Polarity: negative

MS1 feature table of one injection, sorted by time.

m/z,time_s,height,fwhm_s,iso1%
496.107,761,5.9e4,13,23
346.079,761,4.2e4,11,-
185.155,761,4.2e4,65,-
290.975,761,3.9e4,19,-
534.083,762,7.6e4,14,24
146.046,762,1.2e5,19,-
175.019,762,1.0e5,17,-
306.084,762,9.2e4,12,12
175.015,762,7.2e4,17,-
249.014,762,5.3e4,10,-
653.133,762,5.0e4,12,35
326.061,764,5.1e5,16,-
348.044,764,1.1e5,17,-
342.035,764,4.4e4,14,-
154.999,764,2.2e5,173,-
263.041,764,1.3e5,12,11
268.992,764,9.6e4,20,-
175.088,764,6.5e4,8,-
78.959,764,5.1e4,19,-
83.014,766,1.6e5,211,-
138.985,766,6.3e4,49,-
304.065,766,4.3e4,8,-
156.067,766,4.2e4,128,-
478.096,766,3.9e4,10,-
349.042,767,1.1e5,14,-
319.032,767,3.8e5,17,13
122.025,767,5.5e4,404,-
378.049,767,3.9e4,50,-
339.058,768,8.0e4,20,-
461.058,770,7.0e4,20,-
233.031,772,2.2e5,16,-
422.088,772,1.1e5,11,13
355.051,772,5.0e4,16,-
304.062,778,3.5e5,13,-
330.048,779,1.7e5,37,-
128.036,780,4.0e5,48,-
344.027,783,1.3e5,17,14
383.047,783,4.4e4,31,-
521.060,784,5.7e4,28,-
307.066,784,5.2e4,17,-
376.053,784,5.0e4,26,-
337.042,787,1.6e5,15,12
271.473,787,9.2e4,21,-
545.950,787,6.9e4,20,-
524.975,789,3.0e5,21,-
522.982,789,2.6e5,20,14
565.935,789,5.0e4,19,-
543.951,792,2.5e5,22,40
546.942,792,8.9e4,24,34
320.027,792,5.5e4,12,-
580.027,792,5.2e4,14,-
465.095,792,5.5e4,12,23
543.969,794,4.0e4,15,-
361.042,795,3.2e5,15,14
579.029,795,1.3e5,14,-
312.037,795,9.6e4,18,-
240.871,795,5.8e4,30,-
356.977,795,4.0e4,52,-
349.042,798,4.4e5,16,11
238.871,798,4.4e4,28,-
234.873,798,4.4e4,20,-
237.872,798,4.2e4,26,-
518.079,798,3.9e4,15,-
375.106,798,3.9e4,12,-
110.025,800,2.7e5,31,-
78.959,800,5.6e4,11,-
231.015,803,7.2e4,16,-
159.030,804,4.9e4,19,-
198.955,808,8.1e4,321,-
245.031,810,5.4e4,14,-
347.027,811,4.3e5,21,15
208.977,811,4.6e4,14,-
166.055,812,2.0e5,395,-
346.043,812,5.4e4,14,-
145.099,814,6.4e4,19,-
153.113,818,1.7e5,20,-
331.032,821,5.7e4,31,15
292.978,828,5.5e4,18,-
317.016,832,1.2e5,22,-
170.994,832,1.5e5,25,-
319.032,832,1.1e5,18,10
254.016,832,7.6e4,51,-
370.956,832,4.9e4,17,-
342.045,834,3.0e5,14,12
364.027,835,7.9e4,12,-
345.059,835,3.2e5,13,13
240.052,835,1.1e5,12,10
216.052,835,5.0e4,14,-
293.176,838,9.5e4,357,-
110.025,839,3.0e5,43,-
159.528,839,5.5e4,15,-
301.051,845,4.9e4,29,-
128.036,846,3.5e5,32,-
131.083,848,4.0e5,15,6
127.004,848,2.6e5,25,-
154.948,848,2.4e5,216,-
212.021,848,1.1e5,128,-
379.207,848,1.0e5,18,-
237.125,848,9.9e4,326,-
235.079,848,8.5e4,28,-
